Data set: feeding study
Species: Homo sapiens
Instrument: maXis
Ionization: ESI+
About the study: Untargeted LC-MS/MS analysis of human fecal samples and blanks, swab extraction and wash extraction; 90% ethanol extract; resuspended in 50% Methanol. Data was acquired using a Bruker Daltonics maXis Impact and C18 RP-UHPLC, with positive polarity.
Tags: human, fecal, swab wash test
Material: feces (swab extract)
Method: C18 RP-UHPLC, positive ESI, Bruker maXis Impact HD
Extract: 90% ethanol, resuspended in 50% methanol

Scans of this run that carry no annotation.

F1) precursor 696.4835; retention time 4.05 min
87.050 (10),
89.065 (54),
90.068 (4),
103.046 (15),
131.079 (8),
133.094 (100),
134.098 (6),
135.101 (3),
147.078 (4),
175.108 (9),
177.124 (36),
178.129 (5),
180.114 (5),
219.135 (5),
221.151 (10),
265.181 (5),
303.189 (5),
309.209 (3),
353.241 (3),
679.457 (19),
680.459 (6),
696.478 (10)

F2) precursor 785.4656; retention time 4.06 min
89.065 (2),
133.094 (3),
177.123 (2),
180.114 (1),
303.193 (1),
785.465 (100)

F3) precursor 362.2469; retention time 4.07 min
58.047 (3),
73.033 (37),
80.059 (7),
87.049 (14),
89.065 (100),
90.069 (4),
102.074 (15),
111.083 (3),
115.083 (2),
120.089 (3),
124.088 (11),
131.079 (3),
133.095 (50),
134.099 (4),
146.105 (5),
159.102 (2),
169.145 (4),
170.070 (6),
177.124 (10),
185.084 (8),
206.132 (2),
231.092 (3)

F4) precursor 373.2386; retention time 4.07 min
73.033 (10),
80.060 (5),
87.051 (4),
89.066 (100),
90.069 (6),
102.075 (5),
124.089 (6),
131.079 (6),
133.095 (85),
134.098 (5),
144.085 (9),
170.072 (4),
177.124 (35),
180.113 (4),
193.076 (3),
217.118 (4),
221.155 (5),
261.148 (4),
287.167 (4),
303.163 (3),
347.190 (4),
354.291 (4)

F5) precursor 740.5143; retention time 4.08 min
87.050 (9),
89.065 (49),
90.069 (2),
103.045 (5),
131.079 (7),
133.094 (100),
134.098 (7),
159.112 (2),
175.108 (11),
177.124 (48),
178.128 (3),
219.137 (2),
221.152 (8),
265.183 (6),
309.212 (5),
353.240 (3),
723.484 (21),
724.488 (9),
725.491 (3),
740.513 (18)

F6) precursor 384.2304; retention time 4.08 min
73.033 (5),
80.060 (3),
87.050 (5),
89.065 (41),
124.086 (4),
133.095 (38),
163.040 (4),
177.124 (9),
180.114 (7),
189.057 (4),
207.067 (4),
218.115 (4),
233.086 (7),
251.097 (5),
260.146 (6),
277.117 (4),
321.141 (3),
359.712 (5),
381.220 (5),
381.723 (14),
382.223 (9),
384.230 (100)

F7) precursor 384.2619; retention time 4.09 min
58.047 (3),
73.033 (31),
80.060 (13),
87.050 (13),
89.066 (100),
90.070 (5),
102.074 (23),
111.081 (3),
124.088 (15),
131.080 (2),
133.095 (68),
134.101 (4),
163.040 (2),
177.125 (16),
258.154 (3),
381.724 (3)

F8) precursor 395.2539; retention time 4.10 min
73.033 (7),
80.060 (4),
87.050 (8),
89.066 (100),
90.069 (4),
102.074 (6),
124.089 (4),
131.079 (6),
133.095 (82),
134.099 (5),
144.086 (12),
166.101 (4),
177.124 (44),
178.128 (4),
199.108 (4),
221.153 (6),
261.148 (4),
273.143 (4),
331.195 (5),
347.193 (3),
391.221 (6),
393.238 (3)

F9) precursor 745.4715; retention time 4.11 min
89.067 (1),
133.094 (1),
134.101 (1),
135.065 (1),
180.114 (1),
303.193 (1),
370.109 (4),
371.106 (1),
443.216 (1),
542.312 (1),
741.440 (1),
742.442 (7),
743.448 (2),
745.470 (100)

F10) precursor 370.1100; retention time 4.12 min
106.073 (6),
107.079 (2),
122.068 (3),
135.065 (74),
136.085 (15),
166.032 (3),
204.078 (9),
205.086 (14),
222.089 (3),
236.052 (100),
237.056 (9),
238.049 (5),
253.103 (2),
254.111 (5),
268.126 (2),
336.119 (3),
337.128 (23),
338.130 (3),
370.110 (25)

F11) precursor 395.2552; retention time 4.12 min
73.033 (5),
80.060 (5),
87.051 (4),
89.066 (100),
102.073 (7),
124.089 (6),
131.079 (5),
133.096 (84),
134.099 (4),
144.087 (6),
177.124 (38),
178.128 (5),
199.109 (5),
221.154 (5),
231.155 (7),
239.167 (4),
259.147 (4),
261.151 (4),
273.143 (8),
277.163 (10),
331.197 (5),
391.219 (5)

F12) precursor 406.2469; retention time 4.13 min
73.034 (24),
80.060 (14),
87.050 (13),
89.066 (94),
90.069 (6),
102.074 (25),
111.050 (3),
124.089 (17),
131.079 (5),
133.095 (100),
134.099 (6),
146.104 (4),
155.109 (3),
175.109 (3),
177.125 (25),
180.114 (4),
221.157 (3),
233.087 (5),
403.239 (4),
403.738 (9),
404.237 (4),
406.247 (73)

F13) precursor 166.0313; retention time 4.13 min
68.017 (2),
77.043 (2),
79.048 (3),
80.054 (9),
81.042 (2),
91.063 (2),
93.050 (2),
105.051 (7),
106.037 (5),
106.060 (2),
108.051 (6),
109.057 (2),
123.088 (6),
125.003 (3),
133.050 (8),
134.057 (51),
135.059 (4),
137.026 (59),
138.010 (5),
138.032 (15),
139.016 (3),
166.031 (100)

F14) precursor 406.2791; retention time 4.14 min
58.047 (2),
71.053 (2),
73.034 (26),
80.060 (16),
87.051 (13),
89.066 (100),
90.069 (5),
102.075 (18),
111.081 (3),
117.099 (2),
124.089 (13),
131.079 (2),
133.096 (64),
134.098 (5),
146.105 (2),
177.126 (16)

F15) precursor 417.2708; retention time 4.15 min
73.034 (6),
80.060 (4),
87.050 (8),
89.066 (100),
90.071 (4),
102.075 (14),
124.090 (7),
131.080 (4),
133.096 (95),
134.100 (7),
144.087 (13),
166.102 (4),
177.125 (47),
199.110 (4),
217.122 (4),
221.154 (9),
261.151 (3),
331.196 (7),
347.194 (4),
375.227 (5),
391.225 (5),
393.239 (4)

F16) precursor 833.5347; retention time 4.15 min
89.066 (1),
133.096 (1),
177.124 (1),
830.506 (1),
833.535 (100)

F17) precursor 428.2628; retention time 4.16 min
89.066 (10),
133.096 (13),
144.087 (4),
166.101 (2),
174.085 (2),
177.126 (7),
189.058 (2),
196.100 (2),
207.070 (2),
218.115 (2),
233.087 (4),
240.130 (2),
251.100 (3),
277.117 (5),
303.159 (2),
321.147 (2),
403.240 (3),
403.740 (2),
425.255 (11),
425.755 (13),
426.254 (4),
428.262 (100)

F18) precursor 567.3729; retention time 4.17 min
87.050 (22),
89.066 (94),
95.057 (9),
99.052 (8),
111.052 (18),
113.069 (11),
131.080 (7),
133.096 (100),
134.100 (8),
137.070 (14),
155.082 (22),
175.110 (7),
177.125 (31),
195.138 (7),
199.111 (9),
239.166 (7),
243.142 (12),
287.172 (10),
331.199 (7),
564.334 (20),
564.836 (11),
565.334 (12)

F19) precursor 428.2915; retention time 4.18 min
73.034 (27),
80.060 (15),
87.051 (11),
89.066 (100),
90.070 (5),
102.075 (26),
111.081 (3),
124.090 (18),
131.079 (3),
133.096 (84),
134.100 (5),
146.104 (5),
155.110 (3),
177.125 (22),
178.130 (2),
221.157 (2),
301.142 (3),
425.257 (2),
425.755 (4)

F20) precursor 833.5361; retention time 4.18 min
89.065 (1),
133.095 (2),
484.339 (2),
485.350 (1),
586.351 (1),
608.370 (1),
830.512 (2),
833.536 (100)

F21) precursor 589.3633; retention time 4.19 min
87.051 (11),
89.066 (41),
95.056 (5),
111.052 (10),
113.068 (5),
131.080 (6),
133.096 (60),
137.070 (7),
155.082 (13),
177.126 (18),
195.137 (6),
199.112 (7),
239.166 (5),
243.141 (6),
287.171 (7),
331.201 (6),
393.239 (5),
437.269 (5),
586.348 (33),
586.850 (21),
587.352 (10),
589.357 (100)

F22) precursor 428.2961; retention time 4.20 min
58.048 (2),
73.034 (32),
80.061 (13),
87.051 (12),
89.066 (100),
90.070 (6),
102.076 (22),
111.082 (4),
115.084 (2),
124.090 (15),
131.081 (3),
133.096 (65),
134.099 (4),
146.106 (3),
155.111 (3),
166.100 (2),
177.126 (16),
180.117 (3),
303.156 (5)

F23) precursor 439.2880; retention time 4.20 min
73.034 (5),
80.061 (6),
87.051 (9),
89.067 (82),
90.069 (4),
102.076 (11),
124.090 (7),
131.080 (7),
133.096 (100),
134.099 (7),
144.088 (14),
166.103 (6),
177.126 (48),
178.128 (4),
193.079 (3),
221.156 (9),
243.139 (4),
261.153 (3),
331.199 (3),
347.193 (3),
391.226 (3),
437.270 (4)

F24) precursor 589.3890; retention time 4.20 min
87.051 (15),
89.067 (72),
95.057 (8),
99.052 (6),
111.053 (16),
113.068 (5),
131.081 (7),
133.096 (100),
134.100 (7),
137.070 (12),
155.082 (18),
175.111 (7),
177.126 (27),
195.137 (10),
199.113 (9),
239.168 (9),
243.142 (12),
283.197 (6),
287.172 (8),
331.202 (8),
586.351 (19),
586.852 (15)

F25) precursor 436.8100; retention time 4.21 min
73.034 (19),
80.061 (7),
87.050 (14),
89.067 (100),
90.070 (5),
102.075 (18),
103.047 (20),
124.089 (13),
131.082 (4),
133.096 (98),
134.100 (8),
144.089 (10),
146.105 (5),
155.112 (3),
177.126 (36),
178.129 (3),
180.116 (4),
221.154 (11),
312.160 (4),
331.200 (4),
391.220 (4),
435.255 (14)

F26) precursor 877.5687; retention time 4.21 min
89.066 (1),
133.096 (1),
177.125 (1),
484.342 (3),
485.343 (1),
873.535 (1),
874.537 (1),
874.614 (1),
877.568 (100)

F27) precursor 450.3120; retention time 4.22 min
73.034 (28),
80.061 (14),
87.051 (14),
89.067 (100),
90.070 (5),
102.076 (29),
107.079 (2),
111.082 (3),
117.100 (2),
124.091 (23),
131.081 (4),
133.097 (88),
134.100 (3),
146.106 (7),
155.111 (5),
175.110 (2),
177.127 (26),
221.155 (3),
233.095 (2),
447.272 (4),
447.774 (3)

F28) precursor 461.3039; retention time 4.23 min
73.034 (6),
80.061 (7),
87.051 (7),
89.067 (93),
90.071 (4),
102.075 (10),
124.090 (13),
131.081 (5),
133.096 (100),
134.100 (7),
144.089 (16),
146.105 (4),
155.112 (4),
166.103 (7),
177.126 (49),
178.131 (5),
221.157 (10),
287.170 (4),
347.199 (3),
349.212 (3),
375.231 (4),
435.254 (4)

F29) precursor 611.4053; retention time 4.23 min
87.051 (16),
89.067 (67),
95.057 (6),
111.053 (12),
113.069 (6),
131.081 (7),
133.097 (100),
134.100 (7),
137.071 (10),
155.083 (15),
175.111 (6),
177.126 (32),
195.139 (8),
199.114 (8),
239.169 (7),
243.142 (9),
283.198 (6),
287.173 (9),
331.203 (7),
608.367 (25),
608.868 (16),
609.369 (12)

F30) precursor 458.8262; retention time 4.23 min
73.034 (9),
80.061 (10),
87.050 (12),
89.067 (89),
90.070 (5),
102.076 (17),
103.047 (12),
124.091 (16),
131.081 (4),
133.097 (100),
134.100 (5),
144.088 (13),
155.112 (5),
166.103 (4),
177.126 (44),
221.157 (8),
233.093 (4),
287.172 (3),
347.197 (3),
435.256 (4),
437.269 (4),
457.272 (18)
